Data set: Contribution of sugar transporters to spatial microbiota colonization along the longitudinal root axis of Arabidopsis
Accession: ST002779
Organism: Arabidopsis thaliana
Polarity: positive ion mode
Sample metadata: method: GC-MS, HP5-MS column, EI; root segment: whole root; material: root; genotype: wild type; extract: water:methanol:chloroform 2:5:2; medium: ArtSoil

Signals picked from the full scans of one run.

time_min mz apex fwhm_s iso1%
12.37 489.046 7.4e3 2 49
12.37 341.016 6.8e3 2 33
12.37 133.042 6.2e3 2 -
12.37 577.115 6.2e3 2 56
12.37 382.967 4.1e3 2 -
12.37 473.015 4.1e3 2 49
12.37 205.048 3.7e3 2 -
12.37 456.984 3.4e3 2 -
12.37 191.010 3.4e3 1 -
12.38 207.030 1.1e4 2 -
12.38 339.031 7.7e3 2 38
12.38 359.060 6.9e3 2 -
12.38 265.015 5.9e3 2 25
12.38 324.990 5.6e3 2 -
12.38 248.984 4.9e3 2 -
12.38 404.972 3.0e3 2 22
12.38 250.979 2.8e3 2 -
12.38 231.118 6.8e3 2 22
12.38 189.072 4.0e3 2 22
12.38 205.100 2.8e3 1 -
12.38 69.030 6.6e3 2 -
12.38 217.100 5.0e3 3 -
12.44 217.102 5.2e3 4 -
12.51 307.150 4.3e3 2 -
12.51 217.103 1.8e4 2 -
12.51 189.073 2.7e3 3 -
12.52 117.037 2.7e3 2 -
12.52 69.028 3.8e3 2 -
12.52 245.097 1.2e4 2 22
12.54 159.082 7.8e3 2 -
12.54 133.034 3.9e3 4 -
12.54 333.140 3.8e3 1 -
12.54 132.081 2.4e4 2 -
12.54 188.088 2.4e4 2 -
12.54 141.081 2.0e4 2 -
12.54 116.050 1.4e4 2 -
12.54 74.045 1.4e4 2 -
12.54 218.100 9.6e3 2 -
12.54 258.116 9.5e3 1 -
12.54 131.071 9.0e3 2 -
12.54 100.055 7.8e3 2 -
12.54 232.129 7.6e3 2 -
12.54 202.067 7.4e3 2 -
12.54 189.086 4.9e3 1 -
12.54 348.162 4.1e3 2 -
12.54 233.124 4.0e3 2 -
12.54 133.079 3.9e3 1 -
12.54 215.097 3.7e3 1 -
12.54 128.050 3.4e3 2 -
12.54 142.080 3.0e3 2 -
12.55 130.057 5.7e3 1 -
12.55 75.103 4.2e3 39 -
12.55 243.091 3.1e3 2 -
12.55 190.087 3.0e3 2 -
12.55 221.080 2.9e3 6 -
12.55 305.135 4.6e3 2 26
12.55 408.191 4.3e3 2 39
12.55 246.106 3.7e3 2 26
12.55 336.153 2.7e3 2 26
12.55 117.072 9.8e3 2 -
12.55 307.147 3.3e3 2 27
12.56 103.054 5.1e3 6 -
12.56 451.068 1.1e4 2 39
12.56 307.150 3.1e3 1 29
12.60 212.151 5.7e3 2 21
12.60 197.128 1.0e4 2 16
12.60 155.083 5.8e3 2 -
12.62 174.109 7.0e3 2 -
12.65 153.066 2.8e3 2 -
12.65 197.128 1.2e4 2 18
12.65 212.151 5.9e3 2 21
12.65 155.082 7.2e3 2 -
12.70 307.151 1.5e4 2 28
12.70 103.055 1.3e4 2 12
12.70 189.072 6.9e3 2 24
12.70 129.036 5.2e3 2 -
12.70 117.036 4.2e3 2 -
12.70 133.045 2.8e3 2 -
12.71 204.095 3.6e3 2 -
12.71 277.140 3.6e3 2 -
12.71 169.100 3.0e3 2 -
12.71 133.012 3.0e3 3 -
12.71 205.102 2.9e3 2 -
12.74 128.050 4.1e3 3 -
12.74 139.065 1.0e4 2 -
12.74 72.037 4.4e3 4 -
12.75 83.058 1.8e4 3 -
12.75 229.114 1.7e4 2 -
12.75 158.066 1.7e4 2 18
12.75 131.071 1.5e4 2 -
12.75 275.119 8.2e3 2 23
12.75 230.106 7.6e3 2 -
12.75 145.089 7.4e3 2 -
12.75 130.064 7.1e3 13 -
12.75 142.064 3.5e3 2 -
12.75 172.098 3.4e3 3 -
12.75 87.049 3.3e3 2 -
12.75 117.046 3.0e3 2 -
12.75 157.081 2.5e4 2 -
12.75 116.050 1.8e4 2 -
